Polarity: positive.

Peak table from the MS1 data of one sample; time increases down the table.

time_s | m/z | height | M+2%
941 | 186.980 | 1.2e2 | -
941 | 644.585 | 1.1e2 | -
941 | 624.615 | 1.1e2 | -
941 | 512.393 | 9.4e1 | -
941 | 674.627 | 7.8e1 | -
941 | 647.600 | 6.8e1 | -
941 | 790.554 | 6.2e1 | -
941 | 542.552 | 4.7e1 | -
941 | 355.287 | 3.1e1 | -
942 | 380.321 | 7.4e1 | -
942 | 475.387 | 7.4e1 | -
942 | 500.500 | 6.1e1 | -
942 | 669.264 | 6.1e1 | -
942 | 671.604 | 4.3e1 | -
942 | 589.525 | 1.2e2 | -
942 | 575.511 | 1.2e2 | -
942 | 632.584 | 1.2e2 | -
942 | 401.275 | 1.0e2 | -
942 | 581.560 | 1.0e2 | -
942 | 498.379 | 9.4e1 | -
942 | 545.469 | 9.0e1 | -
942 | 473.347 | 7.3e1 | -
942 | 661.614 | 5.1e1 | -
942 | 663.441 | 5.0e1 | -
943 | 610.601 | 1.1e2 | -
943 | 469.438 | 7.9e1 | -
943 | 412.377 | 4.7e1 | -
943 | 313.229 | 4.4e1 | -
943 | 628.548 | 1.1e2 | -
943 | 571.470 | 1.1e2 | -
943 | 619.572 | 8.4e1 | -
943 | 467.420 | 8.1e1 | -
943 | 732.524 | 4.0e1 | -
943 | 375.257 | 2.9e1 | -
944 | 526.417 | 1.3e2 | -
944 | 658.491 | 1.2e2 | -
944 | 615.511 | 1.1e2 | -
944 | 487.362 | 9.4e1 | -
944 | 284.905 | 9.1e1 | -
944 | 617.555 | 7.9e1 | -
944 | 462.384 | 7.1e1 | -
944 | 730.532 | 3.0e1 | -
944 | 584.483 | 1.3e2 | -
944 | 533.468 | 1.3e2 | -
944 | 662.629 | 9.6e1 | -
944 | 421.338 | 6.7e1 | -
944 | 625.623 | 4.9e1 | -
944 | 675.624 | 4.6e1 | -
944 | 412.368 | 4.0e1 | -
944 | 402.284 | 4.0e1 | -
944 | 341.272 | 3.5e1 | -
945 | 634.597 | 1.3e2 | -
945 | 595.580 | 8.2e1 | -
945 | 459.340 | 7.5e1 | -
945 | 645.580 | 6.4e1 | -
945 | 363.271 | 6.4e1 | -
945 | 663.623 | 6.3e1 | -
945 | 408.350 | 6.2e1 | -
945 | 471.349 | 5.0e1 | -
945 | 710.614 | 4.8e1 | -
945 | 472.367 | 4.2e1 | -
945 | 102.092 | 3.2e1 | -
945 | 568.557 | 1.3e2 | -
945 | 632.575 | 1.3e2 | -
945 | 636.613 | 1.3e2 | -
945 | 335.270 | 1.1e2 | -
945 | 605.556 | 1.0e2 | -
945 | 660.605 | 9.9e1 | -
945 | 527.517 | 9.2e1 | -
945 | 448.372 | 7.2e1 | -
945 | 649.605 | 7.0e1 | -
945 | 645.596 | 5.8e1 | -
945 | 469.349 | 5.4e1 | -
945 | 367.309 | 3.4e1 | -
946 | 511.486 | 1.3e2 | -
946 | 555.539 | 9.4e1 | -
946 | 638.630 | 8.5e1 | -
946 | 635.592 | 7.8e1 | -
946 | 474.383 | 7.5e1 | -
946 | 353.281 | 4.6e1 | -
946 | 702.657 | 4.4e1 | -
946 | 678.235 | 3.7e1 | -
946 | 505.429 | 9.8e1 | -
946 | 587.515 | 8.0e1 | -
946 | 613.510 | 7.6e1 | -
946 | 682.585 | 6.6e1 | -
946 | 513.399 | 6.3e1 | -
947 | 575.503 | 1.3e2 | -
947 | 445.313 | 1.1e2 | -
947 | 503.411 | 7.6e1 | -
947 | 500.402 | 6.8e1 | -
947 | 641.545 | 6.5e1 | -
947 | 434.363 | 5.5e1 | -
947 | 407.324 | 4.5e1 | -
947 | 680.680 | 4.0e1 | -
947 | 413.362 | 3.5e1 | -
947 | 598.500 | 1.2e2 | -
947 | 397.203 | 1.1e2 | -
947 | 543.438 | 1.1e2 | -
947 | 619.564 | 9.9e1 | -
